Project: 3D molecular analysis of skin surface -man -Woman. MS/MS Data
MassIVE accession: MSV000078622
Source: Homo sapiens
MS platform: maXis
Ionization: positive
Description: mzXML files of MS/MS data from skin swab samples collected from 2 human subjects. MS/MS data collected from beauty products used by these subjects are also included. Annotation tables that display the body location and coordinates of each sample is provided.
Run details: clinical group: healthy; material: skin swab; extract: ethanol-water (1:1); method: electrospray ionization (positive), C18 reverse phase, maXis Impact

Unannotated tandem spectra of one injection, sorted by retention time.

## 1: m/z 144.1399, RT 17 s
mz <- c(130.069, 120.076, 130.105, 93.030, 105.948, 144.144, 119.051, 128.038, 126.002, 101.091, 110.019, 133.909, 124.044, 123.159, 105.999)
intensity <- c(100, 62, 59, 45, 39, 39, 29, 29, 28, 26, 25, 25, 18, 14, 4)

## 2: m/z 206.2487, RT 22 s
mz <- c(187.086, 133.103, 159.147, 176.165, 110.127, 170.204, 118.982, 130.116, 159.129, 188.157, 80.911, 95.095, 189.133, 112.130, 179.115, 161.086, 171.117, 171.145)
intensity <- c(100, 91, 89, 89, 83, 83, 81, 81, 81, 72, 70, 70, 69, 67, 65, 57, 56, 35)

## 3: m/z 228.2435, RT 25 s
mz <- c(167.111, 121.100, 190.004, 112.983, 142.133, 121.115, 143.145, 180.110, 226.103, 207.185, 209.204, 106.067, 114.085, 97.994, 169.125, 183.009, 113.992, 128.984, 133.005, 164.111, 120.108)
intensity <- c(100, 56, 49, 45, 45, 43, 43, 43, 42, 40, 40, 39, 37, 36, 36, 36, 35, 33, 31, 31, 30)

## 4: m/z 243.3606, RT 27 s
mz <- c(110.081, 181.118, 179.080, 212.106, 196.997, 111.092, 137.993, 207.114, 161.143, 179.046, 214.029, 165.056, 188.937, 138.047)
intensity <- c(100, 48, 42, 42, 39, 37, 37, 36, 34, 34, 33, 32, 29, 8)

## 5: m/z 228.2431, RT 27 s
mz <- c(103.076, 151.154, 120.102, 90.123, 130.149, 148.158, 201.071, 141.044, 94.888, 94.081, 128.989, 226.171, 128.971, 163.965, 166.114, 211.163, 149.084, 175.174, 99.097, 141.984, 167.097, 194.026, 124.127, 146.983, 172.997, 195.130, 186.984, 113.983, 187.024)
intensity <- c(100, 85, 76, 67, 67, 67, 63, 62, 60, 58, 58, 58, 56, 55, 55, 53, 51, 51, 50, 49, 49, 49, 45, 45, 45, 44, 42, 36, 10)

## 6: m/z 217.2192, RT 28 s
mz <- c(175.031, 177.037, 173.021, 184.135, 179.045, 97.083, 201.175, 113.010, 101.030, 155.017, 141.075, 173.154)
intensity <- c(100, 98, 96, 96, 94, 87, 83, 81, 77, 74, 70, 28)

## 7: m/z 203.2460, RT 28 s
mz <- c(180.155, 139.014, 184.978, 144.042, 163.971, 141.004, 201.183, 84.068, 107.879, 186.989, 87.932, 126.974, 160.007, 132.120, 145.957, 170.140, 133.066, 129.005, 151.061, 183.043, 186.171, 84.020, 158.080, 184.000, 169.156, 183.196, 183.215)
intensity <- c(100, 87, 87, 85, 83, 78, 78, 72, 70, 68, 67, 65, 63, 62, 60, 58, 57, 55, 55, 53, 47, 43, 40, 38, 32, 28, 20)

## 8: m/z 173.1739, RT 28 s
mz <- c(115.110, 169.091, 115.050, 111.104, 129.138, 153.029, 171.165, 111.026, 113.090, 154.990, 158.085, 159.102, 117.009, 131.022, 171.045, 127.098, 155.129, 132.024, 169.954)
intensity <- c(100, 80, 79, 69, 63, 61, 59, 57, 57, 54, 54, 54, 51, 51, 49, 39, 37, 34, 27)

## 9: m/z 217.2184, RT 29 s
mz <- c(201.148, 120.988, 172.222, 215.239, 147.077, 107.147, 173.200, 171.218)
intensity <- c(100, 46, 46, 44, 42, 34, 29, 27)

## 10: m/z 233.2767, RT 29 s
mz <- c(231.246, 190.217, 203.222, 147.077, 173.203, 144.185, 193.174, 233.274, 214.258, 139.176, 208.141, 136.168, 180.142, 193.086, 217.255, 197.000, 148.131, 171.956)
intensity <- c(100, 63, 54, 47, 47, 44, 43, 42, 37, 35, 34, 33, 33, 33, 33, 10, 6, 5)

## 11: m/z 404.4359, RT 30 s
mz <- c(228.280, 215.203, 295.363, 344.361, 221.252, 386.472, 165.037, 175.136, 388.442, 357.192, 297.303, 326.227, 247.810, 202.244, 189.110, 335.280, 387.462, 138.150, 386.981, 168.796, 402.454, 229.276)
intensity <- c(100, 44, 43, 42, 41, 41, 38, 37, 37, 37, 35, 35, 33, 32, 30, 30, 28, 26, 26, 23, 16, 13)

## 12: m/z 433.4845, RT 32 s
mz <- c(228.199, 229.225, 229.204, 253.055, 110.071, 340.699, 230.832, 291.012, 225.186, 259.116, 247.073, 344.711, 393.210, 394.315, 377.390, 145.097, 233.200, 215.164, 276.243, 286.269, 243.169, 340.192, 343.242, 399.239, 118.837, 374.195, 393.387, 228.134, 226.175, 336.112, 300.178, 228.074, 230.204, 170.069, 353.224, 229.058)
intensity <- c(100, 13, 12, 9, 8, 8, 8, 8, 8, 8, 7, 7, 7, 7, 7, 7, 7, 6, 6, 6, 5, 5, 5, 5, 5, 5, 5, 5, 5, 4, 4, 4, 4, 3, 3, 2)

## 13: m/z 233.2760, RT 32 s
mz <- c(231.165, 133.000, 152.122, 199.161, 116.987, 137.866, 190.023, 231.244, 155.107, 146.074, 185.125, 217.182, 194.221, 136.970, 192.033, 181.179, 181.798, 208.080, 197.144)
intensity <- c(100, 34, 30, 30, 30, 28, 28, 28, 28, 27, 27, 27, 22, 20, 19, 18, 17, 11, 8)

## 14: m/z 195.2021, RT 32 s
mz <- c(151.147, 150.114, 193.202, 170.116, 172.035, 90.983, 161.115, 129.068, 181.112, 179.128)
intensity <- c(100, 57, 51, 45, 43, 40, 37, 34, 32, 26)

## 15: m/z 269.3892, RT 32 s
mz <- c(229.290, 267.245, 229.055, 127.001, 243.113, 199.077, 231.216, 116.003, 209.198, 223.210, 249.233, 159.017, 199.124, 231.147, 267.173, 267.203, 206.213, 242.062, 190.023, 189.798, 181.927, 224.118, 243.933, 205.239)
intensity <- c(100, 60, 41, 36, 33, 31, 31, 30, 29, 29, 29, 28, 27, 27, 26, 25, 23, 23, 22, 14, 11, 11, 11, 5)

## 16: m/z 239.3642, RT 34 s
mz <- c(195.244, 223.264, 200.099, 176.190, 237.185, 203.158, 119.044, 175.148, 199.121)
intensity <- c(100, 81, 79, 75, 75, 73, 71, 60, 44)

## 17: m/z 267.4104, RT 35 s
mz <- c(129.142, 219.140, 185.222, 179.081, 207.173, 220.137, 237.175, 146.135, 222.159, 265.233, 247.226, 221.137)
intensity <- c(100, 82, 80, 78, 78, 73, 69, 62, 62, 60, 58, 27)

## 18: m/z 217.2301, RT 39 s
mz <- c(139.099, 157.173, 173.156, 202.213, 171.055, 131.128, 153.051, 187.192)
intensity <- c(100, 98, 96, 91, 81, 77, 70, 49)

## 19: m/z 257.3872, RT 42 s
mz <- c(210.026, 219.277, 111.117, 93.965, 140.111, 238.988, 194.769)
intensity <- c(100, 98, 84, 82, 76, 59, 31)

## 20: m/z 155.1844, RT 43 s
mz <- c(128.087, 110.131, 120.088, 123.120, 93.112)
intensity <- c(100, 98, 96, 75, 73)

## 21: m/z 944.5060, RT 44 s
mz <- c(383.092, 913.454, 809.579, 689.457, 793.701, 506.317, 667.392, 902.881, 434.071, 724.998, 813.803, 468.956, 518.969, 853.401, 809.403, 349.124, 692.219, 194.198, 167.826, 336.108, 787.087)
intensity <- c(100, 87, 80, 74, 74, 72, 69, 67, 59, 59, 59, 56, 56, 50, 48, 46, 31, 19, 11, 9, 9)

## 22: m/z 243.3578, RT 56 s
mz <- c(183.096, 227.166, 181.079, 179.071, 191.066, 144.085, 107.046, 226.178, 227.052, 196.096, 230.290)
intensity <- c(100, 52, 47, 45, 43, 40, 39, 30, 28, 20, 5)

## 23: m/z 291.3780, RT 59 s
mz <- c(222.024, 124.062, 140.129, 160.164, 289.247, 82.925, 202.130, 121.115, 243.037, 158.138, 160.147, 142.137, 273.253, 202.968, 219.891, 125.108)
intensity <- c(100, 95, 86, 85, 85, 78, 78, 76, 76, 73, 69, 66, 64, 63, 63, 42)

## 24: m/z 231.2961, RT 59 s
mz <- c(184.132, 128.968, 190.986, 229.140, 165.960, 158.978, 100.942, 116.079, 229.176, 183.129, 188.148, 192.999, 132.112, 209.077, 117.949, 139.002)
intensity <- c(100, 59, 51, 51, 49, 44, 43, 41, 40, 38, 36, 34, 32, 27, 22, 11)

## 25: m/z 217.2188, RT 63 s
mz <- c(181.156, 105.070, 117.131, 178.177, 110.014, 171.038, 155.041, 215.008, 175.043, 120.882, 176.986, 190.178, 175.222, 204.833)
intensity <- c(100, 93, 93, 87, 82, 82, 78, 76, 71, 56, 53, 51, 18, 9)

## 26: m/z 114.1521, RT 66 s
mz <- c(112.133, 101.037, 91.968)
intensity <- c(100, 65, 12)

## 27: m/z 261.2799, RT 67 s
mz <- c(132.101, 157.800, 172.027, 244.007, 175.927, 149.994, 130.047, 190.135, 223.041, 179.881, 198.109, 145.961, 207.099, 243.032, 121.027, 143.107, 259.160, 244.116, 145.099, 258.882)
intensity <- c(100, 38, 37, 37, 36, 34, 31, 30, 30, 29, 28, 27, 27, 27, 26, 26, 26, 19, 13, 11)

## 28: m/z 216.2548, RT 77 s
mz <- c(176.934, 174.989, 177.120, 148.005, 138.958, 127.110, 141.084)
intensity <- c(100, 69, 67, 66, 64, 61, 25)

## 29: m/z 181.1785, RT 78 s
mz <- c(141.958, 172.062, 140.044, 136.979, 143.039, 159.971, 97.980, 147.113, 118.096, 137.028, 140.853, 153.087, 105.863, 111.081, 164.936, 179.066, 95.081, 160.996, 155.070, 140.956, 160.078, 136.119, 137.070)
intensity <- c(100, 44, 41, 39, 39, 39, 36, 34, 32, 32, 32, 32, 31, 31, 28, 28, 27, 27, 24, 18, 12, 9, 6)

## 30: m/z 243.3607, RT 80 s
mz <- c(183.100, 100.989, 207.105, 241.215, 99.958, 202.096, 184.104, 173.007, 205.197, 79.036, 224.160, 225.081, 140.049, 229.111)
intensity <- c(100, 48, 46, 46, 45, 43, 40, 35, 35, 31, 31, 27, 23, 17)

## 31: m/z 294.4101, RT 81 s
mz <- c(292.240, 160.137, 235.067, 180.873, 247.097, 107.046, 235.147, 177.019, 236.133, 233.219, 273.187, 209.158, 136.067, 277.117, 165.161, 278.218, 190.835, 220.129, 222.041, 161.145, 223.097, 237.073, 251.148, 209.878, 188.080, 257.245, 281.894, 147.023)
intensity <- c(100, 97, 91, 77, 75, 74, 72, 67, 64, 59, 59, 56, 55, 54, 52, 49, 48, 46, 46, 45, 45, 45, 45, 29, 23, 16, 9, 7)

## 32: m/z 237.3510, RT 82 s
mz <- c(176.997, 159.907, 82.972, 225.141, 229.027, 152.974, 189.017, 196.978, 195.095, 117.086, 117.101, 138.979)
intensity <- c(100, 98, 91, 86, 84, 68, 68, 58, 39, 37, 23, 9)

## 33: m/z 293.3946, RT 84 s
mz <- c(160.132, 268.038, 75.984, 140.971, 234.165, 273.215, 120.080, 238.279, 151.009, 237.064, 235.074, 242.087, 113.150, 133.096, 146.055, 237.245, 112.088, 275.008, 136.121, 289.116, 291.092, 274.883, 195.807, 236.819, 259.077, 148.979, 218.771)
intensity <- c(100, 69, 63, 55, 55, 54, 53, 53, 52, 51, 49, 49, 46, 45, 45, 45, 43, 42, 39, 35, 34, 33, 27, 25, 16, 9, 5)

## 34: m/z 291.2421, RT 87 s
mz <- c(160.131, 111.984, 207.071, 139.037, 235.003, 280.916, 289.203, 133.064, 274.230, 219.203, 233.079, 140.103, 189.017, 262.938, 273.206, 123.049, 181.052, 162.027, 233.110, 132.109, 152.885, 239.964, 289.126, 158.985, 229.985, 257.117, 250.061, 126.986, 244.044, 123.911, 147.992, 271.026)
intensity <- c(100, 33, 32, 30, 30, 26, 26, 25, 25, 25, 24, 22, 22, 22, 22, 21, 21, 21, 21, 20, 20, 18, 18, 18, 17, 17, 17, 16, 15, 14, 11, 9)

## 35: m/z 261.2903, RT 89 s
mz <- c(134.937, 246.147, 199.008, 132.101, 189.932, 113.906, 109.073, 160.907, 243.050, 102.059, 244.112, 117.054, 200.067)
intensity <- c(100, 98, 89, 85, 75, 74, 72, 70, 66, 64, 57, 40, 32)

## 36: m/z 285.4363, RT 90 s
mz <- c(193.995, 191.110, 279.065, 162.948, 201.056, 247.272, 183.106, 219.141, 248.236, 132.959, 266.258, 113.063, 148.994, 179.044, 132.100, 177.167, 153.126, 195.003, 209.244, 243.230, 245.071, 257.248, 163.149, 224.228, 239.025, 276.074, 258.252, 283.128, 268.269, 283.156, 123.113, 225.218, 127.056, 201.017, 135.119, 225.114)
intensity <- c(100, 60, 57, 56, 55, 52, 50, 49, 49, 48, 48, 47, 47, 47, 46, 46, 45, 45, 45, 45, 44, 41, 40, 39, 39, 38, 37, 37, 36, 36, 33, 33, 32, 32, 30, 28)

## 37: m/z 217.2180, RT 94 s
mz <- c(181.013, 195.173, 184.971, 171.947, 177.041, 186.968, 184.989, 215.162, 185.087)
intensity <- c(100, 83, 78, 70, 67, 52, 28, 24, 17)

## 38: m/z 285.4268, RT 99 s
mz <- c(242.995, 212.007, 229.222, 225.105, 118.085, 130.998, 223.098, 103.075, 243.235, 283.279, 225.221, 239.025, 219.262, 149.974, 244.921, 261.240, 247.128, 283.155, 230.163)
intensity <- c(100, 98, 98, 93, 90, 86, 79, 74, 70, 68, 65, 65, 61, 60, 60, 56, 53, 35, 26)

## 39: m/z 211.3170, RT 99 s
mz <- c(209.189, 100.991, 113.943, 209.080, 190.959)
intensity <- c(100, 97, 92, 84, 73)

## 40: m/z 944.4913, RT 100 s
mz <- c(343.831, 474.058, 596.825, 684.997, 267.152, 812.606, 287.055, 848.003, 498.833, 823.018, 775.524, 688.668, 620.991)
intensity <- c(100, 95, 86, 79, 74, 74, 70, 67, 65, 58, 51, 47, 14)
